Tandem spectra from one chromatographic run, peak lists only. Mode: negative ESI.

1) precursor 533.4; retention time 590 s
-----
126.9 8
473.4 5
473.4 100
474.4 40
475.4 11
533.4 8
-----

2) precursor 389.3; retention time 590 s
-----
329.3 100
-----

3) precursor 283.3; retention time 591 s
-----
283.3 100
-----

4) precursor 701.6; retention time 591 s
-----
126.9 3
312.3 25
313.3 6
641.6 100
642.6 47
643.6 12
-----

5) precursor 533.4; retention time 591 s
-----
473.4 100
474.4 34
475.4 10
533.3 3
-----

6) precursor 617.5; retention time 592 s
-----
126.9 32
283.3 75
284.3 76
285.3 27
363.2 69
531.4 100
532.4 61
601.5 46
602.5 31
617.5 26
-----

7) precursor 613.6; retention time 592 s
-----
283.3 100
284.3 22
-----

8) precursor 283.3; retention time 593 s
-----
283.2 1
283.3 100
-----

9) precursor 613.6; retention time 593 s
-----
283.3 100
284.3 15
-----

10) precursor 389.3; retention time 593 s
-----
161.1 12
329.3 100
-----

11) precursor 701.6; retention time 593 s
-----
305.0 3
312.3 20
313.3 5
516.3 4
641.5 3
641.6 100
642.6 62
643.6 17
-----

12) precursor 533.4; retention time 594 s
-----
126.9 5
473.4 100
474.4 30
475.4 6
533.4 4
-----

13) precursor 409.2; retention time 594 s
-----
365.3 54
389.3 100
390.3 63
391.3 86
-----

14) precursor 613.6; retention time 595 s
-----
283.3 100
284.3 15
-----

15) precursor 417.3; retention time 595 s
-----
339.2 100
-----

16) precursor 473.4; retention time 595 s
-----
473.4 13
473.4 100
-----

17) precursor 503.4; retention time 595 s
-----
177.1 100
425.1 95
-----

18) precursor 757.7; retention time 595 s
-----
113.0 6
116.9 7
283.3 100
284.3 13
473.4 8
-----

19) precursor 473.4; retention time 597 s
-----
126.9 12
457.4 12
473.4 100
-----

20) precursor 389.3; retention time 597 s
-----
329.3 100
-----

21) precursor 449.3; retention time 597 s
-----
253.8 10
284.3 11
363.2 100
364.2 47
364.3 11
405.3 11
433.2 17
433.3 46
434.3 21
435.3 11
-----

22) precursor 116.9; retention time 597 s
-----
116.9 100
-----

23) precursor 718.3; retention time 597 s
-----
126.9 30
312.3 100
313.3 33
578.3 9
-----

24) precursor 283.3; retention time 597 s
-----
283.2 1
283.3 100
-----

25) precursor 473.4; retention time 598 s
-----
455.2 10
473.4 100
-----

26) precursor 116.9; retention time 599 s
-----
100.9 52
116.9 100
-----

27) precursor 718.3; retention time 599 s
-----
116.9 10
126.9 27
283.3 8
312.3 100
313.3 29
-----

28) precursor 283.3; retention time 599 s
-----
237.1 1
262.8 1
265.3 1
283.2 1
283.3 100
-----

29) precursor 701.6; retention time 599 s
-----
312.3 9
313.3 3
641.6 100
642.6 63
643.6 16
-----

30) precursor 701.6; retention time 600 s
-----
283.3 3
312.3 8
641.6 100
642.6 36
643.6 12
-----

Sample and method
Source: Asparagopsis taxiformis
Instrument: Bruker timsTOF
Preparation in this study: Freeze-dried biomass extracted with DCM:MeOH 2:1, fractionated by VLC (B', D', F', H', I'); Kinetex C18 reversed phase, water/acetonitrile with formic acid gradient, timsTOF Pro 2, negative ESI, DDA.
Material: gametophyte thalli
Sampling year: 2022
Time: Spring
Run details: fractiontype: F'
Project: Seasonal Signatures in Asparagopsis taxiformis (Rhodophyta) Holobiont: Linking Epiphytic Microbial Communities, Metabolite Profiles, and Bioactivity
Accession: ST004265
